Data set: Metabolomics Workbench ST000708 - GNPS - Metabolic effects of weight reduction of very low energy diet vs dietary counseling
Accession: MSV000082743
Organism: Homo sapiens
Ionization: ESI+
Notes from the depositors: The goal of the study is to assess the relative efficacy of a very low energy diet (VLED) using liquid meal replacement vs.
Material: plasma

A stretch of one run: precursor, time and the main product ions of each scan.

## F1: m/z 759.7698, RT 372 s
# +++, > 33 %
184.0726 / 185.0748
# ++, 8–33 %
757.1556 / 124.9994
# +, ≤ 8 %
184.8575 / 184.9631 / 497.3435 / 86.0971

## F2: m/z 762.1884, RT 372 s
# +++, > 33 %
184.0725 / 185.0761 / 186.0764
# ++, 8–33 %
187.0805
# +, ≤ 8 %
759.5769 / 760.1377 / 498.3374

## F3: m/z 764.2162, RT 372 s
# +++, > 33 %
579.5350 / 623.5027

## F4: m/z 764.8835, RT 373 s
# +++, > 33 %
579.5311 / 623.5003

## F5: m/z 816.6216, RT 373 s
# +++, > 33 %
758.5723
# ++, 8–33 %
816.6125 / 184.0726
# +, ≤ 8 %
631.5573

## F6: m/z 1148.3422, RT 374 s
# +++, > 33 %
780.5468 / 758.5743 / 1148.3368
# ++, 8–33 %
781.5533 / 759.5760
# +, ≤ 8 %
184.0742 / 721.4796 / 781.5864 / 597.4961 / 502.3229 / 1020.2109

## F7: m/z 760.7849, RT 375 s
# +++, > 33 %
184.0730 / 185.0759
# ++, 8–33 %
186.0775 / 758.1508
# +, ≤ 8 %
124.9998

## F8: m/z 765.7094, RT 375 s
# +++, > 33 %
580.5393
# ++, 8–33 %
624.5074 / 579.5361

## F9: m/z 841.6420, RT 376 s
# +++, > 33 %
758.5707
# ++, 8–33 %
656.5646 / 184.0733
# +, ≤ 8 %
655.5581 / 654.5554 / 783.5731

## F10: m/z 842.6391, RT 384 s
# +++, > 33 %
784.5870
# ++, 8–33 %
842.6319 / 657.5743 / 184.0736
# +, ≤ 8 %
656.5686

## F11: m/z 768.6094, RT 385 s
# +++, > 33 %
579.5352 / 627.5265 / 184.0734
# ++, 8–33 %
185.0761 / 751.5491
# +, ≤ 8 %
626.5238 / 625.5196 / 186.0780

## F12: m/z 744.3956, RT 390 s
# +++, > 33 %
184.0738 / 185.0768
# ++, 8–33 %
603.5285 / 186.0781 / 742.2062
# +, ≤ 8 %
124.9999 / 504.3362 / 503.3360 / 602.5228

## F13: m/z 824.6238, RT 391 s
# +++, > 33 %
766.5737 / 509.3856 / 789.6246 / 525.3781 / 807.6384
# ++, 8–33 %
771.6157 / 619.5266 / 507.3724 / 601.5238 / 184.0744 / 227.1268 / 577.5168 / 551.4008 / 639.5670 / 388.2894 / 523.3648
# +, ≤ 8 %
511.4013 / 491.3698 / 641.4175 / 663.4988 / 639.5821 / 389.2918 / 477.3939 / 185.0799 / 764.5320 / 339.2844 / 387.2911 / 575.5083 / 764.5736 / 339.3066

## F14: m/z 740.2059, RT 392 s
# +++, > 33 %
599.5059 / 184.0744
# ++, 8–33 %
625.5216 / 313.2610
# +, ≤ 8 %
723.5211 / 287.2427 / 361.2781 / 681.4970 / 123.1197

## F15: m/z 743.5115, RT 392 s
# +++, > 33 %
184.0727 / 602.5225 / 185.0755
# ++, 8–33 %
741.2072 / 503.3331
# +, ≤ 8 %
124.9996 / 601.5198 / 502.3287 / 481.3487 / 480.3439

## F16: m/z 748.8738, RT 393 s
# +++, > 33 %
385.2730 / 364.2602
# ++, 8–33 %
607.5064
# +, ≤ 8 %
508.2794 / 730.5165 / 266.2841

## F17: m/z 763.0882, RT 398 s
# +++, > 33 %
184.0728
# ++, 8–33 %
185.0759 / 186.0771
# +, ≤ 8 %
124.9990

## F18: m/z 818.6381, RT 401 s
# +++, > 33 %
760.5877 / 184.0735

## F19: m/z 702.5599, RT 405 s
# +++, > 33 %
338.2775 / 561.5197 / 339.2798 / 337.2747 / 365.2657
# ++, 8–33 %
364.2621 / 366.2681
# +, ≤ 8 %
684.5235 / 560.5168 / 461.2845 / 462.2938 / 559.5126 / 267.2892 / 279.2666 / 266.2846

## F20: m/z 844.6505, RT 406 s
# +++, > 33 %
786.6013
# ++, 8–33 %
844.6501 / 184.0734

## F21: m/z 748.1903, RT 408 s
# +++, > 33 %
184.0715
# ++, 8–33 %
705.4858
# +, ≤ 8 %
607.5055

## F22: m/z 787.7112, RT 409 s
# +++, > 33 %
184.0727 / 185.0750
# ++, 8–33 %
785.0953 / 124.9996
# +, ≤ 8 %
184.9622 / 525.3742 / 86.0974 / 524.3713

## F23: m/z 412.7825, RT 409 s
# +++, > 33 %
319.1969
# ++, 8–33 %
412.7811
# +, ≤ 8 %
323.2293 / 162.9472 / 86.0969 / 163.0151

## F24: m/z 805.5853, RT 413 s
# +++, > 33 %
805.5769
# ++, 8–33 %
747.5885
# +, ≤ 8 %
651.5364 / 506.3537 / 502.3280 / 663.4291 / 184.0714 / 718.5834 / 746.5911 / 606.5468 / 718.5495 / 746.4988 / 747.6175 / 591.5214 / 506.3677 / 664.5417 / 415.2815 / 622.4987 / 620.5637 / 786.5789 / 788.5991 / 746.5350 / 797.6000 / 788.5455 / 770.4819 / 726.5276 / 184.0840 / 603.5483 / 794.4958 / 757.5240 / 664.5712 / 414.2653 / 788.6605 / 745.5699 / 745.4928 / 636.5346

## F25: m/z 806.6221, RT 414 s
# +++, > 33 %
184.0724 / 763.4591 / 789.6202
# ++, 8–33 %
507.3658 / 493.3951 / 617.5297 / 533.3795 / 343.1950 / 747.4956 / 665.5258 / 617.4980 / 459.2217
# +, ≤ 8 %
491.3723 / 651.5369 / 788.6146 / 179.9844 / 804.0259 / 479.1727 / 803.9596 / 503.3481 / 747.5195 / 521.4144

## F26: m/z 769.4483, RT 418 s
# +++, > 33 %
628.5380
# ++, 8–33 %
627.5358 / 341.3060 / 342.3097

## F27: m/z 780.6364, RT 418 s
# +++, > 33 %
507.3683 / 763.6051 / 591.5000 / 467.3762 / 628.5387 / 639.5495
# ++, 8–33 %
184.0744 / 493.3846 / 745.6296 / 721.4941 / 611.5430 / 465.3615 / 481.3525 / 762.6400 / 627.5197 / 763.6441 / 491.3809
# +, ≤ 8 %
639.5821 / 279.2296 / 627.5489 / 763.4783 / 763.5535 / 509.3780 / 342.3132 / 575.4943 / 573.4652 / 745.5593 / 721.4712 / 389.2953 / 722.6230 / 597.4810 / 489.3505

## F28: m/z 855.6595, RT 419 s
# +++, > 33 %
768.5532 / 627.5351 / 855.6616
# ++, 8–33 %
797.6337
# +, ≤ 8 %
341.3064

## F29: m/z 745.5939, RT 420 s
# +++, > 33 %
604.5381
# ++, 8–33 %
603.5357
# +, ≤ 8 %
184.0731

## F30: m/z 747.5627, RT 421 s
# +++, > 33 %
606.5443 / 184.0732
# ++, 8–33 %
604.5356 / 605.5405 / 185.0768
# +, ≤ 8 %
745.2250

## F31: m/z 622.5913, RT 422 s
# +++, > 33 %
622.5896
# ++, 8–33 %
59.0625
# +, ≤ 8 %
59.0738

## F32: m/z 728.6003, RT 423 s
# +++, > 33 %
455.3380 / 693.5684 / 587.5367 / 523.4709 / 483.3662 / 364.2970
# ++, 8–33 %
337.2709 / 227.1279 / 392.2910 / 365.2654 / 338.2820 / 365.2930 / 363.2882 / 391.2886 / 335.2552
# +, ≤ 8 %
339.2766 / 537.4790 / 336.2633 / 171.1013 / 366.2663 / 390.2679 / 469.3549 / 511.3962 / 391.2621 / 511.4240 / 710.5062 / 711.5861 / 427.2988

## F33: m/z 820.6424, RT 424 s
# +++, > 33 %
762.6028
# ++, 8–33 %
184.0732

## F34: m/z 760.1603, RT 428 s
# +++, > 33 %
184.0734
# ++, 8–33 %
605.5427 / 185.0764 / 604.5367
# +, ≤ 8 %
742.6171 / 603.5559 / 619.5646 / 758.2321

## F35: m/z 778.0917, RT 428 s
# +++, > 33 %
389.3045 / 386.2782 / 637.5519 / 390.2766
# ++, 8–33 %
385.2746 / 393.2950 / 392.2921 / 387.2809 / 636.5414
# +, ≤ 8 %
394.2993 / 415.3225 / 512.3229 / 760.5564 / 509.2831 / 763.6099 / 510.2780 / 512.3072 / 770.6063 / 292.2990

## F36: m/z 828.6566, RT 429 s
# +++, > 33 %
770.6055
# ++, 8–33 %
828.6472 / 184.0732

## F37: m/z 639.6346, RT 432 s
# +++, > 33 %
639.6312 / 88.1118 / 534.5199
# +, ≤ 8 %
552.5425 / 184.0829 / 264.2723

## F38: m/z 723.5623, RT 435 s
# +++, > 33 %
582.5441 / 723.5611
# ++, 8–33 %
580.5357 / 581.5421

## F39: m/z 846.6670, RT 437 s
# +++, > 33 %
788.6157
# ++, 8–33 %
184.0733

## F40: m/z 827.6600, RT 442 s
# +++, > 33 %
827.6524 / 767.5040
# ++, 8–33 %
728.5545
# +, ≤ 8 %
768.5917 / 740.5552 / 184.0732 / 784.5381 / 644.5992 / 392.2862 / 768.5623 / 628.5377 / 337.2689 / 821.6617 / 791.5100 / 724.4725 / 774.6149 / 766.5164 / 185.0793 / 319.1876 / 784.5197 / 587.5277
